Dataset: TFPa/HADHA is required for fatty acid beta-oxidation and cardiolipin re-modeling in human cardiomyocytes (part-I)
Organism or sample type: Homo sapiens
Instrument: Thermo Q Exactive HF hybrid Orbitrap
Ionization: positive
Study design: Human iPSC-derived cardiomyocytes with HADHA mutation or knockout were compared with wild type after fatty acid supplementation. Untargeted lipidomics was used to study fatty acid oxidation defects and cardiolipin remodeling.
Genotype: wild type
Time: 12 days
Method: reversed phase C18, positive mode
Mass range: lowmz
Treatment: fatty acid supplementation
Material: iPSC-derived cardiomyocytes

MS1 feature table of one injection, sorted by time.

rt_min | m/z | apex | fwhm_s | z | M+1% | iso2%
6.79 | 725.486 | 2.1e5 | 4 | 1 | 55 | -
6.79 | 685.501 | 2.0e5 | 4 | 1 | 28 | -
6.79 | 668.619 | 1.4e5 | 4 | - | - | -
6.79 | 694.545 | 1.3e5 | 4 | - | - | -
6.80 | 746.666 | 4.1e5 | 4 | - | - | -
6.80 | 689.585 | 3.6e5 | 5 | - | - | -
6.80 | 552.571 | 2.2e5 | 4 | - | - | -
6.80 | 718.635 | 2.1e5 | 4 | 1 | 54 | -
6.80 | 704.619 | 1.8e5 | 2 | - | - | -
6.80 | 210.084 | 1.5e5 | 4 | - | - | -
6.81 | 684.505 | 3.0e5 | 4 | - | - | -
6.81 | 796.583 | 1.8e5 | 4 | 1 | 53 | -
6.81 | 789.684 | 1.5e5 | 5 | 1 | 38 | -
6.82 | 774.601 | 4.2e5 | 5 | 1 | 43 | -
6.82 | 688.587 | 2.9e5 | 5 | - | - | -
6.82 | 693.541 | 2.4e5 | 4 | - | - | -
6.82 | 810.682 | 6.0e5 | 5 | 1 | 47 | 17
6.82 | 833.667 | 5.8e5 | 5 | - | - | -
6.82 | 130.161 | 5.0e5 | 8 | - | - | -
6.83 | 214.147 | 1.7e5 | 13 | - | - | -
6.83 | 184.144 | 1.4e5 | 5 | - | - | -
6.84 | 214.080 | 9.9e5 | 36 | - | - | -
6.84 | 666.604 | 2.4e5 | 2 | 1 | 45 | -
6.84 | 708.650 | 1.6e5 | 3 | 1 | 58 | -
6.84 | 603.535 | 1.5e5 | 5 | - | - | -
6.85 | 832.664 | 1.0e6 | 5 | - | - | -
6.85 | 616.564 | 7.7e5 | 4 | 1 | 47 | 7
6.85 | 806.648 | 6.6e5 | 5 | 1 | 43 | 21
6.85 | 834.670 | 1.8e5 | 5 | - | - | -
6.85 | 681.687 | 1.8e5 | 4 | - | - | -
6.85 | 218.084 | 1.5e5 | 8 | - | - | -
6.85 | 800.616 | 1.4e5 | 3 | 1 | 40 | -
6.85 | 782.606 | 1.2e6 | 5 | 1 | 43 | 16
6.85 | 594.582 | 1.0e6 | 4 | 1 | 48 | -
6.85 | 804.588 | 3.8e5 | 5 | 1 | 63 | -
6.85 | 576.572 | 3.2e5 | 4 | 1 | 56 | -
6.85 | 784.666 | 3.0e5 | 5 | 1 | 64 | -
6.85 | 620.598 | 2.4e5 | 4 | 1 | 38 | -
6.85 | 659.501 | 1.5e5 | 6 | - | - | -
6.86 | 826.570 | 2.7e5 | 4 | 1 | 54 | -
